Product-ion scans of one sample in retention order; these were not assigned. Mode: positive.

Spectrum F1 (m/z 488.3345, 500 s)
m/z  INTENSITY
99.132  11
131.105  11
133.086  5
177.109  5
191.912  6
221.123  7
225.262  9
233.113  6
252.135  10
263.103  6
339.321  7
341.332  9
347.854  11
356.161  6
361.216  7
362.215  9
370.318  9
428.327  7
429.090  11
429.284  6
451.355  6
461.266  10
477.379  4
481.249  8
485.337  4
486.121  13
486.378  10
486.474  6
488.330  100

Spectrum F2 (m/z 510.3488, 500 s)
m/z  INTENSITY
89.061  100
99.118  66
113.138  70
133.083  81
169.196  65
189.082  56
215.126  80
226.952  69
299.175  66
331.159  58
331.208  63
341.332  54
373.211  74
377.211  60
397.768  39
402.747  50
421.246  85
468.271  43
489.799  60
490.456  50
497.385  47
506.298  50

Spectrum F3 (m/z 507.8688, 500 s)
m/z  INTENSITY
89.060  95
99.115  67
111.081  55
113.129  46
128.148  64
149.057  100
181.202  78
221.145  79
225.251  65
231.080  72
231.174  33
261.132  64
285.898  81
294.934  63
310.070  52
331.176  33
337.812  33
341.028  81
341.333  72
363.114  68
370.908  93
373.214  80
377.207  85
430.913  63
438.806  50
467.344  57
483.239  47
499.363  90
505.241  91
505.347  49
506.357  41

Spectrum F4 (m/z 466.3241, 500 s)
m/z  INTENSITY
85.099  100
101.059  67
133.091  79
183.209  38
205.151  96
283.296  81
325.116  51
387.734  47
391.200  75
423.269  60
429.299  53
460.347  25

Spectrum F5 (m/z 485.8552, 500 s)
m/z  INTENSITY
80.947  29
113.132  32
117.091  30
133.086  38
157.102  31
169.198  27
211.143  40
225.257  23
226.218  19
240.149  19
283.298  26
284.299  24
298.881  20
356.289  25
397.315  23
437.224  19
442.706  27
477.333  22
482.365  30
482.970  39
483.277  30
483.363  100
483.928  34

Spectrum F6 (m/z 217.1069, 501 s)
m/z  INTENSITY
154.123  12
178.072  11
207.945  5
217.107  100

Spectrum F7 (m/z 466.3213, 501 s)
m/z  INTENSITY
184.892  13
189.005  33
205.031  42
255.198  50
259.119  50
260.161  42
371.409  14
422.835  28
431.352  29
450.798  100
452.286  40
457.302  9
463.311  69
464.369  73

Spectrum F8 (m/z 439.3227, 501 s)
m/z  INTENSITY
162.913  13
180.875  7
183.079  17
184.889  11
185.082  10
198.967  5
301.225  13
353.327  16
373.748  13
378.380  8
416.948  10
432.135  8
437.325  6
439.323  100

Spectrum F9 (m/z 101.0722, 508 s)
m/z  INTENSITY
101.073  100

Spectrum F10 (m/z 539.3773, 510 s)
m/z  INTENSITY
113.130  93
127.147  51
131.085  51
133.083  100
155.176  76
177.115  35
183.212  46
195.041  34
225.254  93
240.103  43
265.172  55
267.089  52
281.293  44
282.278  37
283.299  82
284.303  34
294.210  36
309.208  44
311.298  35
312.296  43
317.152  34
341.344  43
375.265  30
394.136  56
441.325  30
499.030  35
525.279  31
536.461  34
537.394  60

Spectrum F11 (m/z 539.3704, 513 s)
m/z  INTENSITY
112.119  15
133.091  12
166.092  12
183.069  17
184.083  15
206.878  14
226.260  11
282.288  14
283.280  21
307.715  14
315.238  12
356.066  16
369.996  18
370.703  13
377.310  12
389.248  12
422.442  14
447.307  12
479.404  11
494.334  11
509.376  11
518.655  11
537.538  14
539.368  100

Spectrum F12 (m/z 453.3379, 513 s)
m/z  INTENSITY
187.006  12
205.154  10
208.909  16
226.210  12
227.221  14
289.831  12
303.672  5
337.755  10
395.216  10
435.383  20
451.354  26
453.338  100

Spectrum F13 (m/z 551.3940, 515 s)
m/z  INTENSITY
133.087  10
178.877  4
249.129  9
252.274  6
263.236  5
268.019  8
282.277  3
294.238  6
297.300  17
299.306  6
309.282  13
348.919  10
359.235  7
381.168  5
411.375  7
435.199  10
484.726  5
484.964  8
494.754  3
495.338  6
503.252  6
509.971  7
510.303  7
516.447  8
527.991  15
534.446  4
536.327  10
536.998  9
539.542  10
548.865  9
549.013  13
549.450  11
549.480  7
551.394  100

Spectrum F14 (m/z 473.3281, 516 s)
m/z  INTENSITY
88.081  23
141.168  28
145.107  24
162.913  23
195.129  19
212.202  17
213.163  25
240.914  12
241.233  34
242.845  18
247.172  22
270.248  100
271.250  23
282.282  21
288.257  23
298.272  22
389.829  12
390.788  13
408.149  15
455.390  23
467.003  23
471.331  12
471.411  26
473.323  70

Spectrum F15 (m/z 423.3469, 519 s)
m/z  INTENSITY
197.134  21
201.089  10
274.828  17
302.169  15
321.290  14
324.799  14
335.940  5
348.903  18
377.174  11
400.940  3
408.307  12
421.328  12
423.352  100

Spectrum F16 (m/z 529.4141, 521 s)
m/z  INTENSITY
83.082  17
129.054  18
149.984  6
158.108  20
165.152  27
183.171  51
184.887  24
190.904  27
198.068  25
301.195  21
311.275  26
329.230  100
330.238  38
330.902  12
331.233  23
332.414  5
385.301  13
393.202  6
438.306  6
456.827  5
493.466  13
511.313  6
511.394  78
511.476  23
512.402  78
512.836  9
514.403  18
526.418  24
527.388  47

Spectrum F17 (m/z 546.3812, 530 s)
m/z  INTENSITY
101.058  27
149.134  18
158.963  20
180.871  13
190.903  21
193.011  24
210.091  13
211.090  12
261.217  16
276.164  16
302.836  17
315.171  32
359.250  15
375.226  25
393.219  15
448.309  17
488.412  10
500.945  9
531.329  21
536.276  13
543.468  11
544.379  13
546.375  100

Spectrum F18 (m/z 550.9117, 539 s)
m/z  INTENSITY
117.092  76
133.089  80
195.072  46
195.149  52
225.258  72
226.270  74
269.252  54
309.283  100
310.275  47
313.329  55
341.348  78
342.773  42
351.199  38
359.367  46
403.263  53
447.286  52
475.305  44
497.285  65
527.989  69
531.819  42
536.496  48
547.383  63
548.424  55
548.463  94
549.358  76

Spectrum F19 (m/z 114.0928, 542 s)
m/z  INTENSITY
114.055  18
114.092  100

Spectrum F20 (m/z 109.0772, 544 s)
m/z  INTENSITY
108.087  14
109.075  100

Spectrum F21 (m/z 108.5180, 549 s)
m/z  INTENSITY
91.504  100
93.044  48

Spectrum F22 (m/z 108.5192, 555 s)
m/z  INTENSITY
99.513  100

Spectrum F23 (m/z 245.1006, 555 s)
m/z  INTENSITY
169.089  16
170.919  9
186.127  26
187.112  14
227.155  7
245.102  100

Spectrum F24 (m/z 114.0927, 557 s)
m/z  INTENSITY
113.069  20
114.067  16
114.092  100

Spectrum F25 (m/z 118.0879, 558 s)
m/z  INTENSITY
117.098  38
118.088  100

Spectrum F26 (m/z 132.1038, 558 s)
m/z  INTENSITY
86.095  100
109.975  24
116.972  17

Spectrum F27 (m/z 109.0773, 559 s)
m/z  INTENSITY
100.509  22
109.077  100

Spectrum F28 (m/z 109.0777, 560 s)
m/z  INTENSITY
97.013  22
109.075  100

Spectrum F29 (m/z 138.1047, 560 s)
m/z  INTENSITY
94.066  27
138.104  100

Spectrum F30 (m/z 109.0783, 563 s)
m/z  INTENSITY
108.984  4
109.076  100
109.288  8

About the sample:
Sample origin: Homo sapiens
Mass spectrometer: maXis
Extract: ethanol-water 1:1
Material: facial skin swab
Method: C18 reverse phase, ESI positive, maXis
Clinical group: healthy
Dataset: Shiseido skin samples
